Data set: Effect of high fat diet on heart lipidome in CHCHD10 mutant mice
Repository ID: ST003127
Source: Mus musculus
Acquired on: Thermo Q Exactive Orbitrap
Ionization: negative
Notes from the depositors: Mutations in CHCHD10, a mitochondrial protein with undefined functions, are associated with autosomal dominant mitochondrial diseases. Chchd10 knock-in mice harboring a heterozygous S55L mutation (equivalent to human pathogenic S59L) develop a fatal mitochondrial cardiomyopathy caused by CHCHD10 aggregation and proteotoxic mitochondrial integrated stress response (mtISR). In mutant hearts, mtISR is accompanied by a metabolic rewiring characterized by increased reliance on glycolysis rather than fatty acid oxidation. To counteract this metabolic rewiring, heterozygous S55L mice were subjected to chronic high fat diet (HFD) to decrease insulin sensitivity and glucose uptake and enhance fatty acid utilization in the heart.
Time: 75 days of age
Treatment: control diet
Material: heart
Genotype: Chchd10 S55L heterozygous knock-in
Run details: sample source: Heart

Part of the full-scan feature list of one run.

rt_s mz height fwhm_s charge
525 466.1670 5.9e4 9 1
525 379.1573 5.2e4 16 1
525 534.1546 4.4e4 11 1
526 279.2332 1.6e5 10 1
526 481.3330 5.4e4 12 1
526 535.3414 4.4e4 7 1
528 567.3523 7.4e4 10 -
528 562.3608 6.7e4 9 1
528 1012.1846 5.0e4 9 1
529 578.3490 3.1e5 12 1
529 551.3299 1.3e5 9 1
529 299.2595 1.0e5 12 1
529 561.3583 6.3e4 12 -
529 515.3536 6.0e4 9 1
533 832.5365 9.6e4 12 1
535 525.3803 5.8e5 11 1
535 842.0991 3.1e5 9 1
535 825.1094 2.4e5 10 1
535 815.0798 6.0e4 9 1
535 593.3682 5.7e4 11 1
536 577.3457 2.8e5 10 -
536 587.3746 1.5e5 10 1
536 541.3688 1.0e5 10 1
536 579.3421 9.1e4 9 1
536 797.1144 7.0e4 10 1
536 655.3623 4.5e4 10 1
541 325.2753 7.2e4 10 1
546 329.2491 6.7e4 11 1
549 596.3944 3.6e5 11 1
549 832.5366 8.7e4 11 1
549 664.3821 5.7e4 11 1
551 923.5075 8.2e4 11 1
555 630.3800 8.2e4 9 1
556 533.2922 5.8e5 10 1
556 550.2827 5.8e5 10 1
556 601.2800 2.0e5 10 1
556 669.2678 7.4e4 10 1
556 549.2665 7.0e4 9 -
557 523.2633 8.8e4 10 1
557 595.2628 6.2e4 10 1
557 618.2715 5.9e4 10 1
557 299.2594 5.7e4 16 -
557 563.2828 5.0e4 9 1
557 566.2566 4.8e4 9 1
557 663.2505 4.8e4 10 1
557 953.5996 4.4e4 7 1
569 923.5082 8.1e4 11 1
574 669.4601 5.9e4 12 1
575 736.5210 3.1e5 10 1
575 508.3415 1.2e5 10 1
576 641.4649 4.6e4 11 1
580 687.5069 8.0e4 15 1
584 677.3985 8.3e4 12 1
587 467.3207 2.4e5 10 1
587 923.5080 2.1e5 11 1
587 651.3829 7.8e4 14 1
587 945.4897 4.9e4 11 1
587 730.5127 4.8e4 16 1
589 713.5226 1.0e5 17 1
589 685.4913 4.7e4 20 1
591 479.3208 1.5e5 11 1
592 702.4815 4.9e4 20 -
600 711.5072 6.5e4 26 -
604 862.5838 7.1e4 12 1
609 728.4974 6.0e4 22 -
609 341.2701 5.1e4 11 1
610 294.1794 5.2e4 25 -
610 650.9505 5.2e4 25 -
611 255.2334 1.0e5 14 1
611 355.1588 7.2e4 10 -
611 510.1545 6.8e4 10 1
611 442.1671 6.4e4 10 1
611 236.1057 5.6e4 27 1
611 374.1327 5.6e4 11 1
611 1023.2257 5.1e4 10 1
611 1040.2159 4.7e4 10 1
620 818.5574 9.6e4 14 1
620 423.3276 5.9e4 27 1
621 468.1827 1.0e5 11 1
621 536.1704 7.7e4 11 1
621 429.1797 5.8e4 10 1
621 366.2268 5.7e4 12 1
621 365.2256 5.1e4 10 -
621 265.1484 4.8e4 30 -
621 844.5727 4.4e4 28 1
622 459.1295 7.4e4 9 1
622 381.1745 6.9e4 10 1
622 442.0907 6.0e4 10 1
622 473.2833 5.3e4 25 1
622 456.1300 5.1e4 10 -
622 457.1287 4.8e4 10 -
622 453.1310 4.7e4 7 1
623 400.1482 8.9e4 10 1
623 221.1549 4.9e4 27 -
625 281.2489 2.5e5 12 1
625 862.5834 7.0e4 23 -
626 242.9437 4.4e4 381 -
628 492.3468 1.3e5 11 1
629 653.4648 6.4e4 15 1
629 925.5232 6.0e4 14 1
633 816.5417 6.7e4 14 1
637 842.5569 4.8e4 12 -
638 865.5045 2.3e5 10 1
639 860.5685 7.0e4 12 1
640 527.3961 2.6e5 10 1
643 818.5576 6.8e4 12 1
652 632.3964 1.3e5 10 1
652 606.3808 1.1e5 11 1
652 901.5456 5.4e4 10 1
653 605.3776 4.8e4 11 -
654 767.4886 1.5e5 11 1
658 791.4889 5.3e4 11 1
659 860.5678 5.6e4 11 1
665 841.5044 2.8e5 10 1
665 816.5418 5.7e4 21 1
667 911.4627 8.0e4 15 2
673 605.4072 2.2e5 11 1
673 624.4259 7.4e4 11 1
674 867.5206 4.9e4 11 1
675 590.4472 7.5e4 10 1
685 817.5044 5.6e5 15 1
686 945.4896 1.6e5 12 1
686 585.4358 8.3e4 35 -
686 885.4920 7.1e4 15 1
688 764.5519 1.4e5 10 1
695 602.4472 6.9e4 14 1
701 560.4362 5.4e4 11 1
706 743.4884 3.2e5 12 1
708 615.4041 4.9e4 20 1
714 793.5040 4.2e5 11 1
714 867.5198 2.5e5 10 1
715 876.4811 1.0e5 11 1
715 861.4913 5.0e4 11 1
715 944.4689 4.4e4 11 1
716 669.4961 5.4e4 12 1
717 843.5202 6.2e4 11 1
719 949.5230 8.1e4 12 1
719 672.4505 5.7e4 10 1
720 881.5197 8.6e4 20 1
722 819.5204 4.9e4 11 1
725 695.5116 6.5e4 42 1
726 880.5156 1.0e5 12 -
731 905.5211 6.8e4 11 1
735 249.9783 1.9e5 6 -
735 235.9263 1.2e5 7 -
735 905.4791 8.1e4 10 1
736 837.4914 2.3e5 11 1
736 854.4797 1.1e5 10 -
743 846.5885 8.1e4 12 1
744 843.5199 2.2e5 11 1
744 1532.8355 4.8e4 13 1
747 574.4519 1.8e5 10 1
748 626.5125 1.3e5 11 1
749 852.4812 1.7e5 12 1
749 920.4693 7.3e4 13 1
751 915.4798 5.7e4 12 1
751 609.5223 4.9e4 12 1
755 869.5356 1.1e5 12 1
759 870.5883 5.5e4 12 -
760 949.5092 5.1e4 12 1
760 844.5720 5.0e4 20 1
761 881.5203 3.9e5 12 1
761 856.5134 1.1e5 23 -
761 684.4707 6.3e4 13 1
764 618.4782 2.7e5 12 1
764 283.2646 7.5e4 17 1
764 806.5358 4.5e4 17 1
766 667.4359 5.7e4 16 1
768 822.5304 6.2e4 26 1
769 574.4519 3.5e5 12 1
769 1370.7816 3.2e5 12 1
770 872.5466 1.8e5 27 1
770 795.5198 1.7e5 12 1
770 855.5053 9.0e4 12 -
770 710.4862 8.6e4 13 1
770 846.5879 7.2e4 12 1
775 806.4998 1.6e5 17 1
780 939.5518 6.4e4 11 1
781 990.5496 1.1e5 12 1
782 887.5074 1.1e5 11 1
782 717.4724 5.0e4 12 1
784 857.5199 2.4e5 13 1
784 904.4978 4.8e4 11 1
785 947.5051 6.7e4 16 1
787 925.5234 2.7e5 15 1
787 845.5357 7.9e4 12 1
790 1167.7026 2.5e5 12 1
791 901.5468 5.2e4 13 1
792 574.4519 9.4e4 12 1
793 907.5379 8.4e4 12 1
793 1236.6882 4.6e4 15 1
795 1219.6946 9.5e4 12 1
795 604.4627 5.3e4 11 1
795 865.5370 5.0e4 12 1
795 917.5376 4.4e4 15 1
796 1151.7079 5.9e5 12 1
796 743.4882 1.3e5 20 1
796 761.5466 5.4e4 12 1
798 869.5360 1.0e5 11 1
801 784.4936 3.1e5 12 1
801 852.4813 5.4e4 12 1
801 782.5357 4.7e4 12 1
802 917.4819 4.8e4 15 2
803 856.5149 9.7e4 16 -
803 591.4040 5.7e4 16 1
809 821.5353 1.2e5 24 -
809 890.5186 1.1e5 13 1
809 813.4910 8.6e4 12 1
809 839.5205 6.1e4 21 -
813 1177.7228 1.8e5 12 1
813 880.4960 4.4e4 11 -
814 863.5071 7.1e4 11 1
815 1474.8283 2.0e5 13 1
815 652.4567 1.2e5 13 1
815 904.5120 8.9e4 13 1
815 972.5002 4.6e4 12 1
817 884.5360 1.5e5 17 -
817 1034.5358 9.4e4 11 1
817 841.5363 6.1e4 12 1
817 687.4613 5.7e4 25 1
818 966.5486 2.5e5 13 1
818 892.5331 1.1e5 13 1
818 888.5326 7.8e4 12 1
818 960.5202 4.8e4 13 1
819 915.5515 1.4e5 13 -
820 983.5377 6.2e4 12 -
821 838.5189 8.0e4 22 -
823 916.5321 2.5e5 22 1
823 901.5426 1.9e5 12 1
823 949.5068 1.7e5 12 1
823 984.5195 9.0e4 23 1
823 966.4957 6.2e4 14 1
823 837.4898 4.9e4 13 -
824 769.5032 4.1e5 11 1
824 1017.4942 6.5e4 11 1
827 834.5087 2.2e5 11 1
827 617.4192 1.2e5 28 1
827 1331.6003 9.0e4 19 1
827 788.5245 6.7e4 17 1
829 924.5768 8.8e4 13 1
830 719.5353 5.4e5 13 1
831 787.5231 9.9e4 12 -
831 743.4898 6.8e4 14 1
831 736.5257 5.7e4 13 -
832 975.5249 7.5e4 14 -
832 722.4983 6.5e4 14 1
835 816.5198 5.3e4 10 1
837 975.4795 9.5e4 11 1
837 870.4355 6.5e4 10 1
837 902.4813 4.4e4 12 -
838 856.4960 3.4e5 12 1
838 907.4934 2.5e5 12 1
838 969.4634 7.9e4 12 1
838 992.4685 6.0e4 10 1
838 923.4649 4.8e4 10 -
838 1544.0408 4.4e4 8 1
839 588.4667 4.8e5 13 1
839 924.4830 9.8e4 12 1
839 855.4785 8.6e4 10 -
839 914.4574 5.0e4 12 -
841 901.4765 8.7e4 13 -
841 723.4617 5.5e4 14 1
842 761.4957 1.2e5 12 1
842 890.4484 4.9e4 8 -
843 828.4803 3.3e5 11 1
843 748.5131 1.4e5 15 1
843 896.4673 1.3e5 11 1
843 871.5502 9.0e4 12 1
843 913.4560 7.2e4 8 -
844 891.4793 1.4e5 13 1
844 735.5212 5.1e4 13 -
845 1146.5110 4.9e4 14 -
846 1000.5045 1.1e5 20 1
846 1089.4903 6.6e4 17 -
846 923.4917 5.5e4 3 -
846 1017.4932 5.3e4 17 -
846 1044.5119 4.7e4 5 -
846 736.5245 4.6e4 7 -
848 798.5290 4.9e5 13 1
848 643.4342 3.5e5 16 1
848 813.5379 2.0e5 13 -
848 762.5402 1.2e5 12 1
848 855.4998 9.7e4 24 -
848 1095.5118 8.6e4 10 -
848 1140.4930 7.0e4 9 -
848 770.5043 5.3e4 8 -
848 877.2152 5.2e4 12 -
848 232.9313 4.4e4 9 -
849 1027.5242 2.2e5 19 1
849 1078.5223 1.8e5 21 1
849 1026.5078 1.5e5 19 -
849 949.5065 1.1e5 21 -
849 976.5270 9.6e4 21 -
849 1133.4744 7.0e4 9 -
849 685.5268 6.4e4 9 -
849 868.5340 5.9e4 15 -
849 1056.5268 4.9e4 15 -
850 958.5217 3.4e5 16 -
850 932.5197 3.3e5 19 1
850 926.5312 3.2e5 10 1
850 1072.5045 1.8e5 16 1
850 1022.4898 1.7e5 16 1
850 1090.4803 1.0e5 15 1
850 994.5208 1.0e5 12 1
850 1015.6393 9.1e4 17 -
850 1020.4931 8.2e4 12 -
850 1065.9952 6.1e4 51 -
850 1094.4937 5.5e4 14 -
850 1087.4804 5.4e4 13 -
850 218.7679 5.3e4 14 -
851 959.5362 5.5e5 19 1
851 814.5386 4.1e5 13 -
851 749.5440 1.1e5 12 -
851 786.5064 1.0e5 15 1
851 782.5332 6.5e4 10 -
851 918.5868 5.8e4 13 1
851 1575.1089 5.8e4 10 1
851 1043.4967 4.7e4 9 -
851 1367.9771 4.5e4 21 -
852 1004.5181 3.6e5 15 1
852 988.5388 1.2e5 14 1
852 271.0456 5.4e4 8 -
852 875.2419 4.7e4 12 -
852 651.9503 4.4e4 8 -
852 1083.6238 4.4e4 8 -
852 289.0561 4.4e4 8 -
853 218.6426 1.6e5 13 -
853 221.1542 8.6e4 14 -
853 309.1706 7.3e4 26 -
853 218.8935 5.3e4 15 -
855 820.5142 1.2e5 14 -
855 922.4845 8.1e4 22 -
855 1016.6426 7.2e4 5 -
855 977.5284 5.7e4 16 -
856 854.4962 2.0e5 21 -
856 815.5445 1.8e5 16 1
856 961.5431 1.2e5 15 -
856 1019.4932 8.4e4 15 -
856 894.5581 6.9e4 12 -
856 950.5079 6.4e4 9 -
856 1096.5148 5.1e4 15 -
856 1002.5054 4.8e4 21 -
856 1141.4954 4.6e4 16 -
857 1080.5364 8.2e4 9 -
857 1092.4772 5.2e4 14 -
857 1039.4827 5.1e4 13 -
857 1074.5096 4.8e4 13 -
857 1130.4779 4.4e4 20 -
858 632.4925 1.6e5 14 -
858 948.4960 5.3e4 17 -
858 856.4975 5.2e4 6 -
858 1088.4776 4.4e4 16 -
859 734.4760 3.5e5 12 1
859 795.5158 1.4e5 15 1
859 1061.4897 1.3e5 24 1
859 1566.9620 1.1e5 48 -
859 216.4966 5.8e4 7 -
860 791.5071 5.5e4 7 -
860 880.5079 5.2e4 7 -
860 1016.4874 4.8e4 9 -
860 232.9311 4.6e4 20 -
861 915.4781 1.8e5 12 1
861 1055.4612 9.6e4 10 1
861 214.3823 7.8e4 9 -
861 790.5023 6.6e4 10 -
861 956.4362 6.1e4 8 -
863 993.4930 4.4e5 10 1
863 987.4770 2.1e5 13 1
863 1010.4801 1.7e5 12 1
863 589.4700 1.1e5 12 -
863 977.4752 7.7e4 8 1
863 1024.4214 6.5e4 8 1
863 959.4434 6.4e4 13 1
863 846.5290 4.4e4 16 -
864 942.4952 4.8e5 13 1
864 941.4808 1.8e5 7 -
864 841.5344 1.4e5 14 1
864 1307.5983 8.6e4 13 1
864 1002.4459 7.4e4 12 -
864 998.4475 6.9e4 9 -
864 955.4918 6.2e4 8 -
864 362.8748 5.9e4 6 -
864 1077.4555 5.7e4 14 1
864 1129.4745 5.5e4 16 -
864 299.2586 5.3e4 25 -
865 793.5013 2.6e5 13 1
865 893.5331 1.2e5 9 1
865 878.4961 8.9e4 13 1
865 1165.7193 8.8e4 7 1
865 1009.4745 8.8e4 20 -
865 999.4470 7.0e4 8 1
865 326.1872 6.4e4 41 -
865 1027.4709 5.3e4 6 -
865 653.2964 4.4e4 9 -
866 826.5537 3.6e5 20 1
866 736.4925 2.4e5 14 1
866 901.5074 5.9e4 9 -
866 816.5183 5.6e4 16 -
866 340.2025 5.2e4 8 -
866 1053.4466 5.1e4 20 -
